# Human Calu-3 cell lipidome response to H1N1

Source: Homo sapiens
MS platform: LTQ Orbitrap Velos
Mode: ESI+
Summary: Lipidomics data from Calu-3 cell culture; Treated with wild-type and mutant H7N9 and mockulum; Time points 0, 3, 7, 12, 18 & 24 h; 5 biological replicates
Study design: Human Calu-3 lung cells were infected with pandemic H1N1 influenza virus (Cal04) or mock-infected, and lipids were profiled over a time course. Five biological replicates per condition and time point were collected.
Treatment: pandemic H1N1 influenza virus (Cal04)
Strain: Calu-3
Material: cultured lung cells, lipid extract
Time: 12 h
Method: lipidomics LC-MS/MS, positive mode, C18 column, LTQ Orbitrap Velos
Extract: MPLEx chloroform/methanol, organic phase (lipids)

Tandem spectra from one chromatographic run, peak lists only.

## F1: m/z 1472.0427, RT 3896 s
(575.705, 11)
(601.572, 13)
(743.658, 4)
(827.495, 3)
(851.528, 15)
(852.359, 3)
(853.511, 56)
(869.482, 7)
(871.539, 74)
(872.711, 5)
(873.545, 3)
(879.567, 55)
(880.461, 7)
(881.610, 8)
(897.602, 100)
(898.622, 11)
(899.480, 9)
(1191.912, 5)
(1454.171, 3)

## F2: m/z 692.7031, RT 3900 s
(184.078, 100)
(347.289, 6)
(400.192, 9)
(403.776, 4)
(429.342, 6)
(447.287, 5)
(450.400, 5)
(454.819, 4)
(460.719, 6)
(482.419, 6)
(492.559, 4)
(566.210, 5)
(632.683, 15)
(633.583, 4)
(634.423, 12)
(639.681, 4)
(649.651, 5)
(664.613, 7)
(673.481, 7)
(674.656, 45)
(675.527, 17)
(683.108, 11)

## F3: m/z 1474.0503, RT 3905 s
(575.724, 14)
(599.507, 44)
(601.596, 44)
(602.658, 14)
(625.652, 10)
(847.437, 9)
(849.513, 21)
(854.650, 16)
(855.670, 11)
(869.545, 10)
(871.567, 40)
(872.557, 38)
(873.578, 67)
(875.530, 100)
(877.633, 19)
(880.572, 16)
(881.726, 20)
(883.714, 9)
(897.669, 18)
(898.675, 27)
(899.608, 48)
(901.628, 9)

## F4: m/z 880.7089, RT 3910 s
(184.060, 100)
(185.079, 18)
(185.981, 5)
(261.946, 3)
(593.638, 4)
(594.902, 4)
(642.586, 3)
(675.623, 4)
(739.735, 27)
(756.882, 3)
(820.656, 6)
(821.649, 45)
(837.667, 12)
(862.828, 14)

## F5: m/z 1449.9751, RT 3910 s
(573.515, 7)
(575.536, 29)
(601.543, 29)
(603.509, 6)
(831.496, 5)
(847.498, 19)
(849.481, 100)
(857.496, 4)
(875.484, 100)
(877.499, 20)

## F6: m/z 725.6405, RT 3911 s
(311.347, 6)
(312.320, 4)
(340.345, 5)
(361.324, 6)
(364.243, 15)
(365.256, 16)
(439.513, 10)
(517.619, 3)
(582.833, 4)
(627.573, 21)
(628.669, 7)
(633.884, 4)
(665.503, 5)
(666.568, 19)
(667.494, 21)
(682.491, 14)
(691.034, 10)
(696.734, 4)
(707.638, 27)
(708.544, 18)
(709.337, 7)
(725.638, 100)

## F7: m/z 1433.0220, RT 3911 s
(514.338, 20)
(601.324, 18)
(611.457, 38)
(812.807, 81)
(813.697, 20)
(940.408, 15)
(1046.577, 27)
(1176.066, 23)
(1177.241, 36)
(1185.825, 52)
(1199.388, 14)
(1270.987, 23)
(1314.831, 70)
(1356.006, 9)
(1358.451, 25)
(1375.217, 34)
(1388.168, 41)
(1414.480, 54)
(1415.098, 100)

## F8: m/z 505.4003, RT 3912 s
(252.951, 67)
(364.340, 64)
(441.261, 20)
(443.411, 100)
(445.297, 46)
(447.275, 28)
(493.357, 51)

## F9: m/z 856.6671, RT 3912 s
(184.048, 59)
(185.088, 10)
(600.478, 3)
(715.826, 100)
(813.602, 12)
(838.829, 8)

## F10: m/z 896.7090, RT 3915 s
(184.022, 91)
(297.043, 15)
(304.905, 22)
(464.250, 32)
(465.332, 18)
(485.267, 21)
(487.437, 24)
(489.215, 23)
(490.475, 24)
(574.391, 30)
(592.602, 22)
(599.911, 19)
(601.624, 100)
(613.460, 23)
(617.062, 27)
(623.462, 26)
(662.538, 19)
(663.721, 59)
(764.829, 16)
(838.500, 38)
(853.540, 74)
(878.895, 59)

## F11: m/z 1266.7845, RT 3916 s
(448.268, 20)
(591.207, 15)
(649.450, 6)
(653.519, 19)
(708.156, 4)
(923.807, 11)
(999.444, 6)
(1015.732, 42)
(1125.067, 39)
(1208.009, 33)
(1227.076, 21)
(1240.087, 13)
(1249.687, 100)

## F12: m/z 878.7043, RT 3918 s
(184.012, 100)
(592.579, 4)
(695.688, 3)
(737.701, 10)
(819.688, 11)
(835.606, 18)

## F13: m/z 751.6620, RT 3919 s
(95.086, 4)
(125.000, 6)
(184.073, 100)
(185.077, 38)
(186.078, 29)
(187.081, 4)
(299.178, 5)
(327.175, 15)
(653.493, 41)

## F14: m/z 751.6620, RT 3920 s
(184.085, 23)
(261.079, 27)
(431.444, 17)
(433.004, 29)
(466.465, 14)
(511.672, 23)
(536.448, 18)
(540.478, 23)
(605.681, 75)
(654.541, 18)
(667.375, 21)
(669.377, 100)
(677.792, 19)
(689.626, 17)
(692.599, 25)
(693.691, 14)
(694.775, 25)
(698.121, 14)
(707.641, 45)
(723.806, 13)
(732.377, 26)
(733.465, 52)

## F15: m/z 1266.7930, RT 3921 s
(625.826, 16)
(719.014, 12)
(976.324, 30)
(1046.698, 38)
(1073.066, 70)
(1092.386, 67)
(1165.278, 49)
(1206.802, 29)
(1210.526, 22)
(1215.284, 15)
(1216.143, 38)
(1248.260, 100)
(1249.217, 35)
(1256.534, 27)

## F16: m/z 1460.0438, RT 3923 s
(403.263, 26)
(575.643, 20)
(603.497, 49)
(668.628, 24)
(841.417, 21)
(849.684, 21)
(853.470, 23)
(857.531, 46)
(858.556, 34)
(859.703, 100)
(871.624, 49)
(881.355, 24)
(885.715, 73)
(899.656, 59)
(1011.791, 20)
(1178.063, 20)
(1297.966, 20)
(1379.968, 28)
(1390.458, 29)
(1407.476, 31)
(1425.189, 59)
(1442.143, 24)

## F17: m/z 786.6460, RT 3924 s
(184.069, 100)
(210.076, 7)
(311.298, 8)
(339.270, 3)
(392.288, 11)
(502.482, 3)
(503.360, 15)
(505.220, 6)
(507.390, 7)
(663.430, 3)
(711.206, 8)
(728.645, 5)
(730.604, 10)
(757.339, 8)
(768.952, 12)
(773.376, 9)

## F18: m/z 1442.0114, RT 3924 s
(575.709, 34)
(576.693, 60)
(591.608, 32)
(839.660, 39)
(850.658, 32)
(851.848, 45)
(852.543, 53)
(853.479, 73)
(864.482, 43)
(865.618, 100)
(878.448, 35)
(879.085, 35)
(893.561, 50)
(1088.029, 40)
(1184.919, 60)
(1255.830, 45)
(1268.095, 61)
(1319.094, 42)
(1396.927, 54)
(1398.342, 41)
(1424.211, 99)
(1430.759, 87)

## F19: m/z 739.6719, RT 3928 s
(190.197, 4)
(376.116, 2)
(426.498, 3)
(453.369, 77)
(454.340, 3)
(593.702, 23)
(594.771, 7)
(615.532, 5)
(647.531, 2)
(648.315, 3)
(678.769, 3)
(681.749, 2)
(697.120, 4)
(720.653, 7)
(721.525, 10)
(722.400, 3)
(731.061, 2)
(739.671, 100)

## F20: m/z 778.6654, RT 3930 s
(184.000, 100)
(185.051, 29)
(186.068, 14)
(390.347, 3)
(392.321, 10)
(522.553, 4)
(593.770, 5)
(634.578, 5)
(654.735, 40)
(760.649, 5)

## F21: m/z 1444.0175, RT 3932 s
(795.738, 36)
(824.537, 56)
(827.461, 33)
(840.715, 100)
(841.644, 41)
(849.321, 29)
(853.719, 97)
(866.559, 84)
(869.812, 41)
(893.356, 34)
(895.637, 77)
(1059.665, 64)
(1105.593, 27)
(1189.918, 54)
(1288.917, 50)
(1296.338, 55)
(1363.757, 61)
(1386.333, 28)
(1397.500, 72)
(1400.292, 91)
(1425.192, 69)
(1425.983, 80)

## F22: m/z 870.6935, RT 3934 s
(183.968, 100)
(852.866, 3)

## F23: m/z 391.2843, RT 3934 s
(161.135, 4)
(279.278, 45)
(293.330, 8)
(294.360, 100)
(295.031, 19)
(299.340, 9)
(303.942, 28)
(317.195, 28)
(318.295, 19)
(321.101, 18)
(331.315, 9)
(345.231, 30)
(355.402, 10)
(373.358, 49)
(382.124, 18)
(388.320, 11)

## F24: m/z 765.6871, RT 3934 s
(146.982, 40)
(184.073, 19)
(185.077, 7)
(186.079, 4)
(327.175, 25)
(345.185, 8)
(501.204, 5)
(619.604, 15)
(641.586, 10)
(667.471, 100)

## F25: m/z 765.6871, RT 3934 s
(281.256, 5)
(425.457, 8)
(438.472, 5)
(479.537, 12)
(481.139, 19)
(501.188, 6)
(510.283, 4)
(619.685, 99)
(620.905, 12)
(636.228, 10)
(641.697, 100)
(642.793, 19)
(667.671, 79)
(668.805, 24)
(702.017, 7)
(707.796, 5)
(723.725, 10)
(729.120, 7)
(730.061, 11)
(746.195, 14)
(747.680, 11)
(749.463, 17)

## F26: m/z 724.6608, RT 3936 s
(311.383, 11)
(339.331, 4)
(361.361, 24)
(364.278, 62)
(368.177, 3)
(386.389, 4)
(438.474, 4)
(459.387, 5)
(535.672, 4)
(601.046, 4)
(626.614, 14)
(627.757, 4)
(666.642, 3)
(667.433, 6)
(668.527, 4)
(681.512, 26)
(682.797, 5)
(689.651, 3)
(705.745, 4)
(706.666, 30)
(707.590, 25)
(724.651, 100)

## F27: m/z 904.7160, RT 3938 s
(183.979, 100)
(464.506, 7)
(466.533, 3)
(494.387, 4)
(520.419, 4)
(574.606, 4)
(583.158, 3)
(592.571, 7)
(721.612, 8)
(763.633, 8)
(845.826, 22)
(860.943, 5)
(861.786, 20)
(885.996, 6)
(886.822, 13)

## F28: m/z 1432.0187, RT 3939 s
(575.651, 16)
(577.624, 33)
(603.659, 21)
(604.534, 15)
(753.181, 15)
(754.590, 31)
(813.891, 19)
(852.505, 27)
(854.643, 18)
(857.438, 18)
(859.518, 16)
(864.408, 19)
(1049.851, 17)
(1139.008, 15)
(1337.509, 43)
(1371.439, 18)
(1372.400, 32)
(1373.922, 15)
(1389.584, 25)
(1399.227, 13)
(1413.245, 62)
(1414.233, 100)

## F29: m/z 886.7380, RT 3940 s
(184.064, 77)
(340.354, 34)
(475.370, 36)
(548.466, 44)
(616.677, 53)
(618.258, 42)
(622.302, 36)
(628.997, 48)
(630.670, 100)
(659.763, 32)
(688.754, 48)
(746.664, 30)
(788.473, 27)
(799.510, 29)
(822.104, 35)
(843.600, 96)
(844.524, 42)
(851.452, 43)
(855.880, 27)
(867.363, 38)
(869.502, 98)
(873.084, 31)

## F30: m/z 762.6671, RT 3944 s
(184.046, 35)
(184.980, 5)
(339.260, 3)
(381.232, 2)
(443.239, 2)
(506.195, 3)
(553.424, 4)
(564.496, 3)
(566.319, 3)
(605.545, 2)
(617.861, 4)
(621.903, 7)
(639.582, 13)
(650.280, 8)
(699.649, 3)
(707.462, 3)
(732.694, 3)
(744.357, 3)
(745.602, 5)
(746.790, 4)
(749.330, 3)
(762.675, 100)

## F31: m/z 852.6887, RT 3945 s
(183.988, 100)
(475.249, 5)
(501.092, 3)
(645.710, 3)
(669.514, 4)
(708.593, 6)
(711.655, 46)
(754.756, 4)
(792.629, 5)
(793.662, 43)
(809.671, 68)
(827.783, 7)
(835.553, 3)

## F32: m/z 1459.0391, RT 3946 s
(617.252, 16)
(814.865, 19)
(853.474, 11)
(854.120, 19)
(857.849, 21)
(867.756, 15)
(880.518, 26)
(882.656, 28)
(976.270, 20)
(982.016, 19)
(1019.999, 19)
(1133.999, 11)
(1163.240, 12)
(1192.676, 13)
(1232.053, 16)
(1319.305, 19)
(1403.457, 20)
(1422.260, 26)
(1424.961, 14)
(1426.426, 13)
(1440.417, 100)
(1441.250, 53)

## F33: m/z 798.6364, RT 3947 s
(184.056, 6)
(591.579, 6)
(593.653, 3)
(629.765, 6)
(635.874, 5)
(696.325, 3)
(739.573, 100)
(742.615, 4)
(762.374, 3)
(771.733, 4)
(773.228, 3)
(781.038, 3)

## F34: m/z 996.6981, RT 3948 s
(365.137, 11)
(410.418, 20)
(490.436, 10)
(546.291, 15)
(672.322, 10)
(713.718, 34)
(716.842, 26)
(745.529, 40)
(852.744, 10)
(868.722, 27)
(887.330, 17)
(891.078, 32)
(909.747, 19)
(910.527, 27)
(937.408, 23)
(955.905, 21)
(974.740, 20)
(977.971, 19)
(979.068, 100)
(980.139, 19)
(985.344, 35)
(992.326, 19)

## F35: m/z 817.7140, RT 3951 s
(184.085, 100)
(449.271, 12)
(477.347, 7)
(490.229, 6)
(513.377, 8)
(535.410, 6)
(549.710, 6)
(551.413, 6)
(561.510, 14)
(621.563, 7)
(633.520, 6)
(634.708, 11)
(646.739, 11)
(649.756, 7)
(693.697, 37)
(729.704, 8)
(731.845, 6)
(756.148, 11)
(758.754, 12)
(799.917, 48)
(801.771, 6)
(809.433, 14)

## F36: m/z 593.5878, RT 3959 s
(113.120, 8)
(127.111, 19)
(141.125, 29)
(155.106, 20)
(169.213, 27)
(183.220, 30)
(197.216, 26)
(211.123, 26)
(225.221, 43)
(239.188, 15)
(253.207, 9)
(257.275, 6)
(263.299, 17)
(281.207, 100)
(291.357, 10)
(297.323, 31)
(298.114, 9)
(309.306, 38)
(319.378, 43)
(337.291, 74)
(353.367, 15)
(575.589, 16)

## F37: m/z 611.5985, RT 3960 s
(155.109, 16)
(171.110, 35)
(281.174, 10)
(355.260, 30)
(357.408, 11)
(377.118, 57)
(389.762, 18)
(419.403, 26)
(515.497, 38)
(548.400, 18)
(552.080, 15)
(575.798, 38)
(592.588, 23)
(593.703, 100)
(594.972, 98)

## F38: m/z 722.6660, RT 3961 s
(184.073, 100)
(185.077, 24)
(186.078, 9)
(339.289, 11)
(423.384, 13)
(687.623, 7)

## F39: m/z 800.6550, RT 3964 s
(184.061, 100)
(383.130, 4)
(392.438, 4)
(480.446, 8)
(529.524, 5)
(532.609, 8)
(536.390, 10)
(548.459, 11)
(618.238, 5)
(713.790, 5)
(740.885, 6)
(741.777, 13)
(781.833, 4)
(782.797, 10)
(797.584, 3)

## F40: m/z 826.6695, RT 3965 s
(184.127, 49)
(461.014, 10)
(544.548, 5)
(558.460, 4)
(601.876, 8)
(630.955, 5)
(632.737, 5)
(643.644, 7)
(697.686, 3)
(766.705, 15)
(767.735, 100)
(768.566, 6)
(769.980, 5)
(793.380, 5)
(808.911, 39)
(809.698, 5)
(810.422, 8)
(813.234, 4)
(816.226, 6)
(819.472, 3)
(820.086, 3)

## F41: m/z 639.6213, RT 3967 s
(283.265, 4)
(286.265, 4)
(312.357, 4)
(313.274, 7)
(314.224, 15)
(315.281, 7)
(396.406, 3)
(397.427, 5)
(621.644, 100)

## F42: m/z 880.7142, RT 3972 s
(183.996, 100)
(185.101, 15)
(186.059, 4)
(697.649, 5)
(739.684, 15)
(820.547, 4)
(821.648, 31)
(837.780, 9)
(862.626, 7)

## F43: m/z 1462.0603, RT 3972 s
(574.584, 29)
(601.639, 78)
(603.651, 17)
(799.728, 14)
(859.477, 72)
(861.528, 100)
(863.662, 29)
(873.565, 63)
(875.611, 45)
(884.692, 19)
(885.650, 32)
(887.511, 61)
(899.598, 26)
(900.779, 25)
(1074.125, 21)
(1159.983, 16)
(1180.708, 19)
(1398.481, 19)
(1401.328, 33)
(1410.298, 15)
(1444.431, 42)
(1449.420, 22)

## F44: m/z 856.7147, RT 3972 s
(183.988, 100)
(184.957, 16)
(186.044, 5)
(575.574, 8)
(576.631, 6)
(600.608, 3)
(601.593, 9)
(715.801, 35)
(798.759, 4)
(813.796, 3)
(839.223, 7)

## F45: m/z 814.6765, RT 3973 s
(184.017, 100)
(295.354, 8)
(392.454, 4)
(399.903, 4)
(434.073, 12)
(459.501, 4)
(503.216, 9)
(506.419, 6)
(557.682, 5)
(575.752, 11)
(621.271, 12)
(632.472, 15)
(656.615, 10)
(666.954, 8)
(691.565, 6)
(700.234, 4)
(726.662, 6)
(752.538, 7)
(760.716, 4)
(786.874, 15)
(796.683, 37)
(797.537, 5)

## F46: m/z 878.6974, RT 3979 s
(184.022, 100)
(592.706, 3)
(603.608, 5)
(604.596, 10)
(695.899, 3)
(737.776, 5)
(818.653, 11)
(819.688, 35)
(835.756, 13)

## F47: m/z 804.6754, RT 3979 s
(184.076, 100)
(185.017, 27)
(185.987, 6)
(745.668, 6)
(750.363, 3)
(786.713, 7)
(787.658, 3)

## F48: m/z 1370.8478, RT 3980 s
(333.199, 46)
(595.067, 47)
(664.561, 81)
(689.444, 54)
(763.536, 44)
(765.528, 45)
(818.688, 91)
(828.777, 41)
(849.495, 40)
(870.794, 58)
(891.493, 40)
(930.865, 45)
(990.772, 69)
(1080.575, 42)
(1103.960, 73)
(1171.013, 57)
(1181.622, 52)
(1198.605, 100)
(1284.841, 89)
(1313.307, 83)
(1314.431, 57)
(1355.317, 46)

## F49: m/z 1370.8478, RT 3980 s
(370.055, 33)
(425.358, 26)
(517.361, 81)
(531.066, 30)
(537.529, 28)
(825.442, 46)
(837.042, 48)
(864.468, 79)
(871.666, 33)
(1065.934, 42)
(1087.234, 30)
(1098.727, 29)
(1138.174, 29)
(1148.259, 33)
(1164.963, 41)
(1189.077, 46)
(1250.938, 31)
(1287.053, 57)
(1308.643, 37)
(1310.406, 92)
(1316.064, 31)
(1352.395, 100)

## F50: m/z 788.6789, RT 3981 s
(184.085, 100)
(256.113, 8)
(264.237, 20)
(365.370, 5)
(429.280, 11)
(450.035, 6)
(503.179, 12)
(505.274, 32)
(606.242, 15)
(642.015, 6)
(677.511, 7)
(689.428, 7)
(691.673, 7)
(732.369, 13)
(733.383, 10)
(752.612, 5)
(753.272, 5)
(770.863, 47)

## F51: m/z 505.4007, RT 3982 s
(149.171, 1)
(181.032, 1)
(198.170, 1)
(229.071, 2)
(253.132, 4)
(283.252, 3)
(364.271, 1)
(369.340, 4)
(376.235, 2)
(397.204, 1)
(408.037, 1)
(430.477, 1)
(445.096, 1)
(461.208, 3)
(463.408, 1)
(469.426, 1)
(485.376, 3)
(487.430, 5)
(488.285, 6)
(505.404, 100)

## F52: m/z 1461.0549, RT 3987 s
(389.081, 31)
(555.552, 19)
(575.510, 18)
(589.669, 30)
(602.539, 23)
(611.653, 91)
(709.362, 25)
(853.756, 81)
(867.597, 40)
(871.545, 32)
(872.474, 26)
(898.614, 22)
(1019.760, 19)
(1073.631, 63)
(1149.954, 19)
(1185.138, 100)
(1415.313, 48)
(1416.735, 54)
(1418.062, 39)
(1429.193, 46)
(1442.220, 18)
(1444.521, 97)

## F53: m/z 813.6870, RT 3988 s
(184.025, 100)
(208.032, 8)
(313.331, 3)
(421.398, 4)
(467.464, 12)
(468.496, 11)
(474.308, 13)
(475.387, 10)
(504.096, 5)
(540.541, 4)
(606.659, 9)
(628.630, 5)
(652.548, 4)
(672.781, 4)
(715.723, 11)
(726.653, 17)
(753.582, 6)
(754.692, 19)
(770.567, 3)
(795.742, 45)
(796.595, 8)
(804.364, 5)

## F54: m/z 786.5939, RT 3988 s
(183.979, 100)
(185.074, 3)
(392.337, 20)
(395.460, 6)
(448.287, 4)
(492.321, 3)
(503.263, 13)
(504.401, 4)
(530.350, 3)
(534.567, 6)
(557.786, 3)
(663.580, 3)
(674.958, 4)
(675.749, 4)
(699.741, 5)
(726.479, 4)
(728.834, 3)
(730.025, 9)
(730.964, 5)
(768.760, 23)

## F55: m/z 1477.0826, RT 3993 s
(599.508, 5)
(600.535, 7)
(601.550, 30)
(602.533, 38)
(603.596, 3)
(604.581, 6)
(856.534, 8)
(858.270, 5)
(871.751, 3)
(873.457, 42)
(874.542, 22)
(875.504, 100)
(876.517, 87)
(877.521, 16)
(878.694, 6)
(881.575, 5)
(882.559, 7)
(883.566, 3)
(884.723, 5)
(899.669, 10)
(900.674, 6)
(901.667, 11)

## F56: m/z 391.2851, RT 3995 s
(149.047, 99)
(167.119, 13)
(195.181, 14)
(251.160, 6)
(261.209, 28)
(265.063, 9)
(268.011, 8)
(275.145, 9)
(279.121, 100)
(294.277, 31)
(311.208, 9)
(317.344, 8)
(331.160, 28)
(332.185, 6)
(335.137, 7)
(348.725, 9)
(355.267, 7)
(362.277, 6)
(373.314, 54)
(374.352, 12)
(377.267, 9)
(391.290, 78)

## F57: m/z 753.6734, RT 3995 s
(361.281, 16)
(362.251, 10)
(363.341, 8)
(364.296, 28)
(365.269, 16)
(389.368, 9)
(390.291, 11)
(392.159, 100)
(393.301, 59)
(612.577, 10)
(613.608, 9)
(655.485, 58)
(656.553, 33)
(694.499, 8)
(695.456, 45)
(697.526, 7)
(710.640, 10)
(711.591, 19)
(735.599, 45)
(736.664, 59)
(737.742, 12)
(745.117, 11)

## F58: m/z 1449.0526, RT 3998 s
(573.534, 44)
(574.595, 22)
(575.781, 41)
(576.682, 29)
(597.431, 22)
(601.816, 31)
(828.446, 47)
(831.024, 39)
(850.474, 64)
(852.157, 45)
(853.542, 26)
(856.631, 29)
(872.602, 73)
(873.482, 100)
(875.542, 76)
(876.739, 23)
(1083.213, 21)
(1225.286, 24)
(1250.251, 36)
(1341.487, 29)
(1431.227, 24)
(1446.922, 25)

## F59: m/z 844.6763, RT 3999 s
(184.005, 100)
(184.856, 5)
(403.367, 5)
(502.688, 6)
(522.465, 6)
(562.441, 12)
(629.540, 10)
(633.396, 14)
(637.680, 5)
(652.803, 5)
(661.947, 11)
(692.061, 7)
(698.903, 14)
(720.983, 11)
(757.563, 10)
(785.604, 54)
(815.964, 7)
(825.224, 8)
(826.160, 27)
(826.879, 24)
(827.515, 6)
(842.021, 5)

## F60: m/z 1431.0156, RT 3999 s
(546.577, 13)
(578.524, 50)
(579.594, 37)
(580.612, 38)
(603.572, 13)
(836.465, 26)
(843.591, 19)
(852.724, 30)
(853.753, 100)
(854.515, 95)
(855.422, 34)
(857.750, 13)
(866.667, 23)
(879.955, 15)
(1120.066, 15)
(1172.068, 18)
(1264.571, 12)
(1357.250, 12)
(1371.525, 13)
(1372.575, 13)
(1387.503, 12)
(1388.668, 14)

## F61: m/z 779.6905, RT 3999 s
(146.982, 5)
(184.073, 100)
(185.077, 37)
(186.078, 26)
(187.081, 4)
(655.621, 9)

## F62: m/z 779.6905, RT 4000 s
(184.007, 89)
(185.037, 20)
(186.042, 11)
(299.184, 11)
(392.151, 48)
(393.279, 32)
(491.514, 11)
(523.550, 25)
(537.495, 12)
(594.586, 13)
(603.545, 10)
(629.450, 10)
(655.719, 100)
(681.490, 65)
(698.131, 12)
(719.604, 15)
(720.641, 34)
(721.512, 50)
(735.967, 10)
(744.700, 39)
(761.743, 73)
(762.882, 34)

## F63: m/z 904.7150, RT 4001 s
(183.981, 22)
(520.467, 4)
(521.400, 2)
(620.815, 3)
(621.898, 12)
(623.192, 5)
(666.415, 2)
(699.823, 5)
(721.698, 6)
(743.293, 3)
(763.754, 7)
(781.692, 3)
(830.643, 3)
(844.693, 4)
(845.759, 25)
(846.729, 3)
(848.534, 2)
(861.570, 3)
(886.176, 8)
(887.198, 4)
(895.092, 3)
(904.712, 100)
